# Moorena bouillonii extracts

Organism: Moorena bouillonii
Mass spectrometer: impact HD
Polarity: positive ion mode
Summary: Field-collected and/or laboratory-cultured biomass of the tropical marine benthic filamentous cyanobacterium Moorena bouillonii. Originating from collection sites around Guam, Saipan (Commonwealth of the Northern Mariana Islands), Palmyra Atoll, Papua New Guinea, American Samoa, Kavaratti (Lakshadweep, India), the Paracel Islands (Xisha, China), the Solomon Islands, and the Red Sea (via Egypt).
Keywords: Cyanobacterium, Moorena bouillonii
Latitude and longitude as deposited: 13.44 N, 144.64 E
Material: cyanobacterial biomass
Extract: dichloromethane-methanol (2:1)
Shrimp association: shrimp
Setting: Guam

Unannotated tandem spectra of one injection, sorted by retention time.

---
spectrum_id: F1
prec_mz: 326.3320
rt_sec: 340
x: [88.0443,102.0636,158.1331,256.2499,257.2527,326.3325]
relInt: [2.1,2.4,1.9,39.7,6.3,100.0]

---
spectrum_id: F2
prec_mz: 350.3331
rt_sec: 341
x: [83.0540,84.0583,93.0384,95.0554,97.0351,97.0717,100.0444,107.0562,111.0541,114.0661,121.0730,125.0699,142.0997,149.1112,163.1279,268.2494,269.2543,350.3342]
relInt: [20.8,6.1,5.8,8.6,6.0,10.0,9.7,12.7,5.9,6.9,9.1,7.0,7.1,10.0,7.7,24.9,7.4,100.0]

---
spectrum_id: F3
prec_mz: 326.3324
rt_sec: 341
x: [88.0443,102.0623,158.1313,256.2498,257.2528,326.3320]
relInt: [2.2,2.1,1.7,42.7,7.9,100.0]

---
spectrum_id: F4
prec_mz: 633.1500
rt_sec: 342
x: [73.0140,223.0484,224.0488,225.0278,225.0442,284.9991,286.9955,299.0533,300.0527,301.0487,355.0612,356.0621,357.0598,358.0594,359.0198,361.0209,373.0919,633.1503]
relInt: [2.5,6.7,5.4,4.0,3.3,5.6,5.9,5.5,2.9,4.4,10.3,7.7,17.6,5.0,3.2,4.0,3.3,100.0]

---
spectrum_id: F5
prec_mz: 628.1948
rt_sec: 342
x: [73.0139,223.0473,224.0480,225.0272,266.9863,281.0387,284.9972,285.9985,299.0511,300.0514,341.0103,355.0616,356.0616,357.0595,359.0205,360.0193,371.0923,429.0829]
relInt: [7.4,49.9,10.1,20.8,13.4,13.6,35.8,10.6,49.1,11.6,7.3,100.0,36.0,20.0,25.4,8.7,19.7,8.8]

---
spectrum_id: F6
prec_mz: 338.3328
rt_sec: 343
x: [256.2498,257.2532,338.3325]
relInt: [100.0,17.6,19.5]

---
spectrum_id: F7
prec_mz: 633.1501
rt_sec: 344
x: [223.0473,224.0485,225.0430,284.9980,285.9968,286.9949,299.0513,300.0519,301.0492,355.0614,356.0618,357.0597,358.0608,360.0194,361.0185,373.0909,431.0799,633.1498]
relInt: [7.7,3.8,4.7,4.8,2.1,4.5,5.3,3.3,5.7,8.2,7.3,16.3,4.5,2.0,4.1,2.9,1.9,100.0]

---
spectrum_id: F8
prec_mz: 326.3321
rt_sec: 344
x: [88.0450,102.0617,158.1324,256.2498,257.2525,326.3319]
relInt: [1.5,1.9,2.1,48.5,7.1,100.0]

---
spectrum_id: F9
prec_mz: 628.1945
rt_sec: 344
x: [149.0227,167.0345,223.0470,224.0483,225.0273,266.9858,281.0389,284.9975,285.9980,299.0504,300.0508,355.0612,356.0618,357.0601,359.0206,360.0207,371.0929,429.0839]
relInt: [7.8,7.7,52.7,10.7,22.5,11.5,12.7,39.5,9.1,46.4,12.5,100.0,34.9,20.3,24.5,7.7,20.2,7.7]

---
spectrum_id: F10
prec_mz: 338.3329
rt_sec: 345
x: [88.0450,256.2498,257.2531,338.3325]
relInt: [3.2,100.0,17.0,18.5]

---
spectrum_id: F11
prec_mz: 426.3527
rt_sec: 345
x: [102.0622,144.0784,162.0902,352.3133,366.3286,367.3322,368.3363,394.3246,395.3277,426.3518]
relInt: [4.9,4.3,7.9,3.2,100.0,25.8,3.8,37.5,10.8,3.6]

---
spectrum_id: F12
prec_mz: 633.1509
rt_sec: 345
x: [223.0471,224.0485,225.0421,284.9980,285.9982,286.9948,299.0505,300.0501,301.0480,355.0618,356.0618,357.0594,358.0599,359.0201,361.0199,371.0927,373.0919,633.1490]
relInt: [8.5,3.8,3.8,4.9,2.9,4.4,5.5,3.9,5.8,7.0,8.1,16.0,4.5,1.8,3.7,2.0,3.2,100.0]

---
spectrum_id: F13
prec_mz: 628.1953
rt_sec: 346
x: [73.0131,223.0473,224.0474,225.0271,266.9865,281.0380,284.9975,285.9982,299.0502,300.0516,341.0088,355.0609,356.0621,357.0598,359.0204,360.0202,371.0929,429.0833]
relInt: [8.2,51.7,9.9,26.9,10.3,12.3,38.6,9.2,48.7,12.3,7.4,100.0,33.7,19.5,24.8,8.3,18.6,8.0]

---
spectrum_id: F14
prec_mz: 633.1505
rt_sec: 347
x: [167.0336,223.0477,224.0480,225.0378,268.9819,284.9992,285.9973,286.9943,299.0513,300.0513,301.0507,355.0614,356.0620,357.0591,358.0597,361.0174,373.0911,633.1501]
relInt: [2.5,8.1,3.6,3.8,2.5,5.0,2.9,4.9,7.2,4.6,7.0,8.2,8.4,17.4,4.7,4.3,2.8,100.0]

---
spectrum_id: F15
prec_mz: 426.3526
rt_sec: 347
x: [102.0626,144.0780,162.0910,352.3123,366.3289,367.3321,368.3340,394.3252,395.3287,426.3524]
relInt: [5.1,3.3,8.7,3.4,100.0,28.9,3.1,36.8,11.3,3.8]

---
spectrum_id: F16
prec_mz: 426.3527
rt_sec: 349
x: [102.0626,121.0750,162.0907,366.3285,367.3316,394.3248,395.3277,426.3510]
relInt: [4.7,5.0,9.6,100.0,29.8,35.7,9.9,3.5]

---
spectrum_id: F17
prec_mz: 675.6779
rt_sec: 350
x: [256.2499,338.3326,339.3359,673.3006]
relInt: [16.9,100.0,25.7,25.0]

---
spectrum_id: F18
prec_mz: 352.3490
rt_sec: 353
x: [81.0386,83.0546,88.0475,88.0810,97.0724,109.0739,114.0644,156.1149,170.1326,184.1507,199.9478,212.1830,230.1218,268.2507,269.2550,282.2682,350.3338,352.3485]
relInt: [7.8,7.8,7.5,16.6,6.6,6.0,7.2,9.8,12.7,19.6,13.1,14.7,8.5,100.0,14.1,7.2,27.9,87.9]

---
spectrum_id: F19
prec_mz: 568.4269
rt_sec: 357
x: [105.0414,119.0592,121.0751,133.0768,145.0781,147.0931,157.0787,159.0952,171.0957,173.1124,175.1282,183.0968,185.1127,197.1142,209.1151,237.0643,299.0507,476.3603]
relInt: [40.7,77.7,45.8,62.3,100.0,40.1,55.2,65.9,51.2,60.8,71.9,47.2,50.4,61.5,44.4,47.6,49.9,54.7]

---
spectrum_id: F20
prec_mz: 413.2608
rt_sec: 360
x: [93.0408,105.0404,119.0612,121.0751,135.0924,145.0799,170.9840,188.9967,195.0980,197.1145,209.1155,212.1385,213.1425,239.1652,301.1296,302.1333,339.2616,413.2597]
relInt: [6.8,8.5,7.3,10.9,7.5,10.3,10.8,29.2,6.4,9.9,6.2,11.3,7.6,8.8,66.7,14.3,8.6,100.0]

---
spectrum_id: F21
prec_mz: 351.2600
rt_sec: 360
x: [93.0393,105.0414,107.0579,119.0591,121.0744,131.0608,133.0765,143.0615,145.0776,157.0788,159.0942,161.0749,270.2664,271.2699]
relInt: [3.0,6.0,3.5,6.5,3.2,3.4,5.3,3.5,6.1,4.8,3.3,5.0,100.0,17.2]

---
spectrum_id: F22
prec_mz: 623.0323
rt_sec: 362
x: [289.9318,312.3156,331.9434,351.9515,353.9483,393.9644,413.9713,415.9663,455.9834,457.9799,475.9900,477.9859,540.0042,541.0079,558.0154,623.0316]
relInt: [5.6,5.5,8.0,6.1,3.6,15.8,11.5,11.8,15.5,4.8,18.9,28.1,75.7,9.1,24.6,100.0]

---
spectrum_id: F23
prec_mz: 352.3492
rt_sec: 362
x: [105.0416,119.0590,133.0768,145.0775,157.0787,161.0746,270.2662,271.2700,352.3483]
relInt: [4.5,4.1,3.7,3.5,3.4,3.4,100.0,17.2,22.4]

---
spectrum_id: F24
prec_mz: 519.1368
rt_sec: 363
x: [147.0419,149.0222,167.0343,225.0264,239.0820,281.0386,282.0406,283.0210,299.0504,300.0508,301.0476,326.9559,344.9679,345.9683,359.0203,516.4734,517.3996,517.4782]
relInt: [14.0,38.2,33.7,11.6,9.4,31.3,8.8,9.5,100.0,27.0,14.7,8.3,28.1,7.8,10.9,30.1,10.1,15.6]

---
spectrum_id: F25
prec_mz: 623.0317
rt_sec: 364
x: [269.9236,289.9324,329.9489,331.9444,351.9519,353.9473,393.9637,413.9711,415.9675,455.9827,457.9789,475.9903,477.9854,540.0046,541.0067,558.0145,559.0188,623.0323]
relInt: [3.7,5.9,3.8,9.9,6.6,4.3,18.0,11.8,12.1,15.2,4.9,18.1,31.6,82.7,10.0,26.5,3.8,100.0]

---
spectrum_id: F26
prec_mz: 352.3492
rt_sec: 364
x: [270.2662,271.2696,352.3484]
relInt: [100.0,15.3,21.2]

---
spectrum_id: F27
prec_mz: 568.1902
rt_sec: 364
x: [145.0779,149.0213,167.0341,223.0476,225.0269,237.0635,238.0660,239.0636,281.0394,284.9976,299.0506,300.0519,301.0475,355.0615,356.0630,357.0577,359.0196,371.0937]
relInt: [11.3,14.5,12.5,38.6,26.0,100.0,23.0,10.7,22.8,33.5,85.8,27.8,16.0,64.0,21.4,10.7,12.9,9.9]

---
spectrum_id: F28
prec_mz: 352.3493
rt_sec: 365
x: [270.2665,271.2698,352.3491]
relInt: [100.0,16.7,22.2]

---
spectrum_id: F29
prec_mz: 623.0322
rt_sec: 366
x: [289.9320,290.9172,331.9445,351.9518,353.9493,373.9558,393.9643,413.9708,415.9667,455.9835,457.9806,475.9911,477.9860,478.9798,540.0042,541.0061,558.0143,623.0319]
relInt: [4.9,3.5,8.9,5.8,3.5,3.5,18.0,10.7,11.1,13.7,5.2,15.4,30.0,3.4,82.5,7.8,25.0,100.0]

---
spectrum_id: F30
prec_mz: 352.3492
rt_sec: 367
x: [270.2664,271.2693,352.3490]
relInt: [100.0,17.9,21.0]

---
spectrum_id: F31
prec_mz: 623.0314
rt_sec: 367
x: [289.9329,331.9441,351.9519,393.9639,413.9710,415.9675,455.9823,457.9792,475.9908,477.9850,540.0041,541.0073,558.0153,623.0316]
relInt: [5.0,8.5,7.2,19.0,11.3,11.4,15.0,4.5,17.0,30.4,84.0,9.6,24.8,100.0]

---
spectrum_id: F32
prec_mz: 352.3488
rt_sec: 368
x: [270.2665,271.2695,352.3490]
relInt: [100.0,16.6,20.1]

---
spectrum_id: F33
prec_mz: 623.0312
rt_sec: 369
x: [289.9311,290.9161,331.9448,351.9520,373.9565,393.9645,413.9703,415.9668,455.9826,457.9786,475.9904,477.9864,540.0040,541.0072,558.0156,623.0325]
relInt: [4.8,3.9,8.7,7.1,3.6,19.1,11.0,11.7,15.5,5.1,16.7,32.7,83.1,9.2,25.8,100.0]

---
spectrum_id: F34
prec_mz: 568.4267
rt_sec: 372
x: [107.0577,119.0594,121.0757,133.0767,135.0925,145.0777,147.0927,157.0789,159.0952,171.0957,173.1120,175.1281,183.0971,185.1133,197.1138,209.1150,311.2468,476.3607]
relInt: [50.1,90.8,57.9,76.4,61.9,85.5,58.0,91.7,97.0,85.6,90.3,100.0,72.7,57.7,54.8,86.3,53.5,90.3]

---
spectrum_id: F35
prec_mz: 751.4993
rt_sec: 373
x: [311.2491,495.2895,496.2930,497.2962,512.3094,751.4986]
relInt: [4.2,72.2,18.8,3.6,3.6,100.0]

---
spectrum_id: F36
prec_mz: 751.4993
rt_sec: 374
x: [311.2470,495.2896,496.2929,497.2946,751.4990]
relInt: [5.1,70.5,18.7,3.3,100.0]

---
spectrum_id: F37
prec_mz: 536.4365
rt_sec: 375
x: [105.0416,119.0592,121.0746,133.0771,145.0774,147.0933,157.0793,159.0951,161.1104,171.0961,175.1281,177.1444,183.0978,185.1135,211.1306,444.3681,445.3744,533.4661]
relInt: [56.2,89.7,62.6,51.0,75.1,55.0,87.0,73.8,55.8,85.3,58.5,67.6,45.5,75.7,47.9,100.0,62.7,55.8]

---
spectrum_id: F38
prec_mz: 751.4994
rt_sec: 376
x: [311.2471,312.2507,495.2902,496.2932,497.2951,751.4999]
relInt: [4.5,2.2,70.7,18.3,3.7,100.0]

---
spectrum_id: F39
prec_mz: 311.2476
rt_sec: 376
x: [69.0355,79.0221,81.0375,83.0546,93.0394,95.0562,97.0350,97.0716,107.0566,109.0729,121.0746,123.0909,135.0925,137.1080,139.0881,149.1100,237.2084,311.2478]
relInt: [20.5,17.7,54.6,52.6,50.2,48.6,13.3,34.7,35.9,29.1,49.9,14.8,38.7,12.4,17.5,21.6,16.9,100.0]

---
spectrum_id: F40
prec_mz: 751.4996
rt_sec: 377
x: [311.2473,495.2904,496.2931,497.2950,751.4998]
relInt: [4.6,73.6,20.8,4.0,100.0]

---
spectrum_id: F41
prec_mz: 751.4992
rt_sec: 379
x: [311.2478,495.2900,496.2935,497.2939,751.4992]
relInt: [4.6,74.3,19.9,3.8,100.0]

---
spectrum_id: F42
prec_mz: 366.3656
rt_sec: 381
x: [199.9474,284.2827,285.2860,366.3653]
relInt: [4.2,100.0,19.7,26.9]

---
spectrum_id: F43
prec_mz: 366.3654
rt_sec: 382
x: [284.2829,285.2863,366.3651]
relInt: [100.0,19.2,23.3]

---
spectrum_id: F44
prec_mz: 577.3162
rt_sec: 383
x: [435.2473,447.2144,507.2718,508.2751,534.2597,535.2682,536.2717,537.2775,549.3204,577.3159]
relInt: [2.3,1.9,6.3,1.9,2.4,59.2,23.0,3.6,2.4,100.0]

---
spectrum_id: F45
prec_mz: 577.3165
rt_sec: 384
x: [435.2479,447.2141,461.2306,507.2726,508.2744,534.2598,535.2686,536.2720,537.2744,549.3190,577.3160]
relInt: [2.4,2.1,2.0,5.8,2.1,2.4,62.5,23.1,4.4,2.3,100.0]

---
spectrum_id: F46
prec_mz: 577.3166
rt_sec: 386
x: [435.2487,447.2146,507.2724,508.2757,534.2609,535.2683,536.2719,537.2756,549.3211,577.3165]
relInt: [2.5,2.1,6.0,2.4,2.4,60.2,21.7,4.3,2.6,100.0]

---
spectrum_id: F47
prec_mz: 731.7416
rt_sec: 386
x: [284.2834,366.3653,367.3688,368.3716]
relInt: [12.0,100.0,27.2,3.8]

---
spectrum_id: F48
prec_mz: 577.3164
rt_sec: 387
x: [435.2493,447.2125,507.2732,508.2768,534.2604,535.2683,536.2719,537.2742,549.3215,577.3160]
relInt: [2.8,2.0,5.8,2.7,2.6,62.0,23.9,4.4,2.4,100.0]

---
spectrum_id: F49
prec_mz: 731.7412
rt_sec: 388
x: [284.2831,366.3652,367.3687,368.3717]
relInt: [12.0,100.0,27.7,3.6]

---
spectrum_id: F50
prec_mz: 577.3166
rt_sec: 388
x: [435.2489,447.2135,507.2722,508.2758,534.2599,535.2684,536.2712,537.2742,549.3200,577.3160]
relInt: [3.0,2.7,7.4,2.5,2.8,68.1,25.8,4.8,2.7,100.0]

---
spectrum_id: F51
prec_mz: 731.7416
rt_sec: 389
x: [284.2828,366.3654,367.3687,368.3716]
relInt: [12.8,100.0,27.2,3.7]

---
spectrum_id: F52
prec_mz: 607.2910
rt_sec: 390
x: [109.0730,117.0440,173.1107,503.2404,504.2437,505.2477,521.2524,533.2523,563.3044,565.2406,566.2475,575.3014,591.2626,604.4772,604.5758,605.4183,605.4724,607.2876]
relInt: [5.0,5.1,9.4,100.0,35.4,6.5,14.3,10.6,8.5,34.1,17.0,23.5,6.2,7.6,6.5,14.1,11.3,40.4]

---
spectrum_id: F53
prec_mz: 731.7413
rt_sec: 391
x: [109.0730,117.0433,231.1014,284.2834,311.2477,323.2281,366.3656,367.3694,635.3229,681.2413,713.2191,728.5919,728.6416,729.3676,729.4148,729.5007,729.5504,729.6493]
relInt: [5.1,8.5,4.7,17.1,11.8,5.4,100.0,21.2,6.9,5.1,5.1,5.3,5.3,5.3,5.4,11.3,11.4,7.5]

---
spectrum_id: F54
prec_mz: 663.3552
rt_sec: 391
x: [283.2516,302.1987,311.2287,535.2677,536.2728,575.2971,576.3021,577.3158,578.3203,579.3246,621.3121,622.3101,628.3588,660.5043,660.5833,661.4764,661.5211,663.3542]
relInt: [3.9,5.9,4.7,28.6,12.7,10.7,6.7,65.5,20.6,5.8,9.7,5.9,8.8,3.9,7.7,5.5,4.0,100.0]

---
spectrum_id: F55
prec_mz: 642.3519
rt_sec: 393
x: [223.0470,237.0636,238.0659,281.0382,284.9976,299.0502,300.0500,355.0615,356.0620,357.0604,359.0200,371.0934,532.2980,606.3738,607.3771,608.3737,609.3744,642.3506]
relInt: [17.0,61.7,15.8,12.1,23.7,38.2,10.2,74.9,27.9,15.4,21.9,11.6,10.0,100.0,40.2,41.6,10.2,47.2]

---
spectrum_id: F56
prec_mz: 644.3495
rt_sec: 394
x: [223.0478,225.0268,237.0641,238.0647,281.0380,284.9979,299.0500,355.0618,356.0617,357.0603,359.0206,371.0944,606.3743,607.3760,608.3732,609.3766,642.3515,644.3480]
relInt: [23.7,14.0,80.9,19.2,13.9,29.0,48.5,100.0,34.7,22.4,23.8,19.2,80.8,32.3,32.9,12.2,38.2,28.8]

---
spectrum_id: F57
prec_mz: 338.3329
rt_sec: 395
x: [81.0381,83.0543,95.0553,97.0704,100.0455,107.0569,109.0751,111.0520,114.0652,121.0754,125.0698,135.0925,139.0875,149.1084,167.9729,168.9748,256.2495,338.3300]
relInt: [9.5,19.4,19.2,24.3,9.9,10.9,9.9,12.2,11.5,12.4,9.3,19.6,11.5,20.4,100.0,8.9,43.8,26.8]

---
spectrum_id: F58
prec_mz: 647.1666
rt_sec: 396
x: [223.0467,237.0633,238.0646,239.0631,284.9976,286.9943,299.0490,301.0512,355.0622,356.0623,357.0595,358.0588,361.0180,606.3715,608.3721,609.3771,644.3494,647.1656]
relInt: [10.5,36.7,16.1,20.9,13.1,12.6,20.0,20.3,28.4,26.3,53.6,15.9,15.0,13.5,27.9,10.8,22.2,100.0]

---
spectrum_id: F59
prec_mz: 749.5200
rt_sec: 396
x: [81.0389,105.0412,131.0618,237.2088,311.2487,312.2521,421.2541,439.2653,495.2897,746.4632,746.5654,746.6107,746.6960,747.2891,747.5052,747.5583,749.5182]
relInt: [0.5,0.6,0.6,0.7,1.8,1.5,1.0,0.5,3.2,0.6,0.7,0.8,0.7,0.6,2.3,1.6,100.0]

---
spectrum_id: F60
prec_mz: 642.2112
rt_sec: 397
x: [223.0476,225.0277,237.0643,238.0645,239.0658,266.9861,281.0385,284.9976,299.0506,300.0516,341.0100,355.0618,356.0621,357.0591,359.0208,360.0200,371.0932,429.0828]
relInt: [21.2,12.0,80.3,16.5,9.2,8.7,13.7,30.2,46.4,10.9,8.1,100.0,37.2,19.9,24.5,9.2,16.1,9.6]

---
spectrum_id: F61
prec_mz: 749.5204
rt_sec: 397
x: [109.0734,117.0430,135.0930,237.2057,311.2490,312.2550,421.2525,439.2659,495.2904,496.2953,746.5569,746.6042,747.4952,747.5443,747.6201,749.5190]
relInt: [0.5,0.9,0.8,0.6,3.3,1.1,1.0,0.7,4.2,1.1,0.7,0.6,0.9,1.4,0.5,100.0]

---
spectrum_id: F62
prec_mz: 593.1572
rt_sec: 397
x: [73.0134,149.0215,167.0338,221.0674,239.0798,266.9864,281.0383,284.9969,285.9988,286.9949,299.0503,300.0518,344.9675,355.0609,356.0628,357.0613,400.9770,418.9874]
relInt: [14.2,20.1,22.0,22.4,39.7,19.5,19.1,69.4,15.9,9.5,54.6,13.7,13.3,100.0,35.4,17.3,13.4,19.8]

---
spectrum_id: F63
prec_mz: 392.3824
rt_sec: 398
x: [83.0534,95.0560,97.0720,111.0520,114.0629,128.0811,134.0721,135.0755,135.0909,149.1103,177.1482,268.1682,269.1722,293.2693,310.2996,312.3152,313.3188,392.3811]
relInt: [8.1,5.4,7.5,7.9,5.3,5.8,17.7,5.4,7.6,8.6,5.4,24.1,12.6,5.4,12.1,78.0,6.9,100.0]

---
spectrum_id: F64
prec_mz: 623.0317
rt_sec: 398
x: [287.9359,289.9312,331.9444,351.9514,353.9468,373.9577,393.9639,413.9717,415.9666,455.9837,457.9785,475.9895,477.9855,540.0037,541.0057,558.0149,623.0315]
relInt: [3.9,5.2,10.0,6.2,4.1,3.6,17.9,11.2,10.4,15.7,5.3,18.7,32.9,85.7,8.6,27.4,100.0]

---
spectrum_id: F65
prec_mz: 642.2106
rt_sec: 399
x: [223.0477,225.0273,237.0641,238.0646,266.9863,281.0386,284.9970,285.9983,299.0502,300.0503,341.0098,355.0611,356.0616,357.0591,359.0204,371.0936,429.0826,639.4376]
relInt: [22.8,13.6,79.2,19.8,9.2,13.4,36.4,11.5,43.7,11.4,8.9,100.0,36.2,18.9,25.7,15.5,9.3,9.4]

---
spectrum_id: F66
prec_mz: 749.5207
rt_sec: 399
x: [109.0732,117.0438,311.2481,312.2484,313.2574,421.2566,495.2898,496.2917,497.3042,746.5056,746.6066,747.5012,747.5455,749.5196]
relInt: [0.6,0.6,8.5,2.5,1.1,1.0,15.2,2.3,1.2,0.6,0.9,1.1,1.5,100.0]

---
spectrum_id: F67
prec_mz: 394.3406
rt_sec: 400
x: [134.0719,135.0748,312.3151,322.2433,323.2506,324.2546,394.3401]
relInt: [14.7,1.6,1.1,2.2,2.8,0.8,100.0]

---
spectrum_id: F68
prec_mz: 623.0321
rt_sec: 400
x: [289.9314,331.9436,351.9521,353.9487,373.9560,393.9644,395.9589,413.9714,415.9669,455.9828,457.9790,475.9901,477.9849,540.0040,541.0060,558.0152,623.0316]
relInt: [5.2,9.3,6.5,3.9,3.8,17.1,3.6,10.2,9.6,15.0,4.7,17.9,31.2,81.4,9.5,25.0,100.0]

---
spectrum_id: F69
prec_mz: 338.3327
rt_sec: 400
x: [83.0541,95.0550,97.0356,97.0717,114.0634,121.0748,125.0699,135.0932,149.1099,167.9726,168.9749,169.9699,256.2508,303.2957,336.1722,338.3328]
relInt: [6.1,6.8,3.5,5.2,3.1,3.8,4.2,5.4,4.0,100.0,8.9,11.0,11.5,3.3,4.6,6.4]

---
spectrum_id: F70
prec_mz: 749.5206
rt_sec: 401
x: [237.2070,311.2477,312.2522,313.2614,421.2516,495.2898,496.2922,497.3057,498.3142,551.4653,746.5609,747.5457,747.6022,749.5195]
relInt: [1.7,19.2,3.3,1.9,1.3,26.5,5.2,4.1,0.9,1.2,0.9,1.5,1.0,100.0]

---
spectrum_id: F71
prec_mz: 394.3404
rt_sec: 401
x: [134.0719,135.0751,322.2431,323.2505,324.2552,394.3404]
relInt: [14.8,1.5,2.3,3.2,0.6,100.0]

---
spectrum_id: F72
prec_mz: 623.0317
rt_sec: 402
x: [289.9310,331.9449,351.9510,393.9643,413.9711,415.9674,455.9834,457.9788,475.9908,477.9853,540.0039,541.0074,558.0159,623.0316]
relInt: [4.6,9.4,5.8,16.8,9.6,10.7,14.9,5.2,16.5,28.7,81.1,8.0,26.1,100.0]

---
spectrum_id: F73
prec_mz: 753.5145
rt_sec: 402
x: [311.2477,312.2503,495.2899,496.2947,497.3021,498.3050,750.5228,751.2133,751.5252,753.5149]
relInt: [7.8,1.9,57.7,14.9,7.6,2.5,12.8,2.3,4.9,100.0]

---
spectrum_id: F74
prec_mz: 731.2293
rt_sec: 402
x: [311.2481,312.2507,313.2617,591.2975,650.3116,651.1979,652.2009,653.1951,654.1979,679.1939,681.1909,682.1922,711.2188,712.2232,713.2180,714.2197,729.2305,731.2314]
relInt: [85.2,16.9,15.6,9.9,16.1,36.5,18.1,36.6,13.2,17.8,21.5,10.4,100.0,45.0,97.1,38.8,21.3,19.8]
